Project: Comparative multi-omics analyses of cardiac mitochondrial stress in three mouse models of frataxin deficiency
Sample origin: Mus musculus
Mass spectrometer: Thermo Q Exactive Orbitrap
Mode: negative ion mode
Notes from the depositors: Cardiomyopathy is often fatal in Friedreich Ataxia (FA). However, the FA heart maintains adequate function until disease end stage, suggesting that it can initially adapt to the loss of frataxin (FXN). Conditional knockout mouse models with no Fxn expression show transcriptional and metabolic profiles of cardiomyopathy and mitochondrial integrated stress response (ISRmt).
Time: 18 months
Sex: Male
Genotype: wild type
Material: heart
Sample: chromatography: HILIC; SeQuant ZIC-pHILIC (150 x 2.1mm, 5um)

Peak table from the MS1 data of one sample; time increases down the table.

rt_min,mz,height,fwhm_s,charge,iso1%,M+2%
15.88,118.030,2.0e4,144,-,-,-
15.88,155.010,1.9e4,253,-,-,-
15.88,170.997,1.9e4,38,-,-,-
15.88,170.082,1.7e4,141,-,-,-
15.88,601.008,1.7e4,13,-,-,-
15.88,121.004,1.5e4,118,-,-,-
15.88,209.057,1.4e4,36,-,-,-
15.90,125.044,2.8e4,294,-,-,-
15.90,193.062,1.8e4,134,-,-,-
15.90,156.925,1.5e4,54,-,-,-
15.90,239.871,1.4e4,19,-,-,-
15.92,347.060,2.6e4,29,-,-,-
15.92,258.992,1.8e4,19,-,-,-
15.92,385.090,1.6e4,8,-,-,-
15.94,114.936,5.8e4,98,-,-,-
15.94,89.027,3.7e4,81,-,-,-
15.94,238.870,2.5e4,38,-,-,-
15.94,175.040,1.7e4,127,-,-,-
15.96,98.967,3.9e4,146,-,-,-
15.96,89.046,1.6e4,42,-,-,-
15.96,119.031,1.6e4,128,-,-,-
15.96,122.036,1.5e4,29,-,-,-
15.99,185.045,1.8e4,165,-,-,-
15.99,187.061,1.5e4,16,-,-,-
16.01,237.871,2.3e4,36,-,-,-
16.01,119.025,1.6e4,37,-,-,-
16.01,199.097,1.5e4,97,-,-,-
16.03,160.893,1.3e4,25,-,-,-
16.05,181.025,2.3e4,179,-,-,-
16.05,201.077,1.5e4,33,-,-,-
16.10,105.038,2.4e4,206,-,-,-
16.10,235.046,1.4e4,11,-,-,-
16.10,199.061,1.4e4,12,-,-,-
16.12,235.953,2.6e4,65,-,-,-
16.12,114.030,1.9e4,37,-,-,-
16.12,192.103,1.4e4,25,-,-,-
16.16,196.025,1.4e4,46,-,-,-
16.18,76.012,2.7e4,259,-,-,-
16.18,128.010,1.9e4,145,-,-,-
16.18,191.046,1.4e4,88,-,-,-
16.21,111.045,2.2e4,329,-,-,-
16.25,231.063,3.5e4,25,-,-,-
16.25,150.042,2.3e4,141,-,-,-
16.25,375.066,2.2e4,26,-,-,-
16.27,293.063,5.0e4,26,-,-,-
16.27,150.001,2.7e4,36,-,-,-
16.27,100.012,1.5e4,94,-,-,-
16.27,241.092,1.3e4,17,-,-,-
16.32,131.082,1.3e5,25,-,-,-
16.32,271.081,5.4e4,25,-,-,-
16.32,337.111,3.6e4,22,-,-,-
16.32,174.102,2.8e4,20,-,-,-
16.32,154.993,2.4e4,285,-,-,-
16.32,331.094,2.3e4,22,-,-,-
16.32,169.098,2.0e4,180,-,-,-
16.32,369.198,2.0e4,18,-,-,-
16.32,258.082,1.5e4,11,-,-,-
16.32,315.116,1.4e4,8,-,-,-
16.34,209.081,2.9e4,25,-,-,-
16.34,181.050,2.0e4,179,-,-,-
16.34,175.025,1.7e4,8,-,-,-
16.34,156.078,1.5e4,18,-,-,-
16.34,347.216,1.4e4,11,-,-,-
16.36,137.072,1.4e4,36,-,-,-
16.38,163.061,1.9e4,43,-,-,-
16.40,153.067,2.1e4,186,-,-,-
16.43,197.045,1.9e4,177,-,-,-
16.43,114.030,1.7e4,15,-,-,-
16.43,113.049,1.5e4,84,-,-,-
16.43,195.066,1.4e4,9,-,-,-
16.45,132.057,1.4e4,79,-,-,-
16.47,231.006,2.0e4,164,-,-,-
16.47,237.098,1.9e4,253,-,-,-
16.47,206.046,1.5e4,91,-,-,-
16.47,235.046,1.4e4,70,-,-,-
16.49,131.054,1.8e4,209,-,-,-
16.52,139.040,3.8e4,364,-,-,-
16.52,205.025,1.6e4,87,-,-,-
16.54,177.032,3.4e4,92,-,-,-
16.54,180.041,1.6e4,198,-,-,-
16.54,175.061,1.4e4,16,-,-,-
16.54,156.925,1.4e4,23,-,-,-
16.56,119.025,1.9e4,23,-,-,-
16.58,192.911,5.0e4,71,-,-,-
16.60,272.883,8.6e4,66,-,-,-
16.60,196.903,4.3e4,71,-,-,-
16.63,135.031,2.7e4,109,-,-,-
16.63,171.041,1.7e4,139,-,-,-
16.63,125.061,1.4e4,11,-,-,-
16.65,205.072,1.4e4,94,-,-,-
16.67,328.925,4.5e4,98,-,-,-
16.67,198.959,2.5e4,169,-,-,-
16.67,185.057,1.4e4,100,-,-,-
16.69,250.948,3.1e4,72,-,-,-
16.69,187.010,2.5e4,177,-,-,-
16.69,216.854,2.2e4,42,-,-,-
16.69,135.056,1.9e4,253,-,-,-
16.69,196.895,1.8e4,50,-,-,-
16.69,175.025,1.5e4,39,-,-,-
16.69,312.903,1.5e4,16,-,-,-
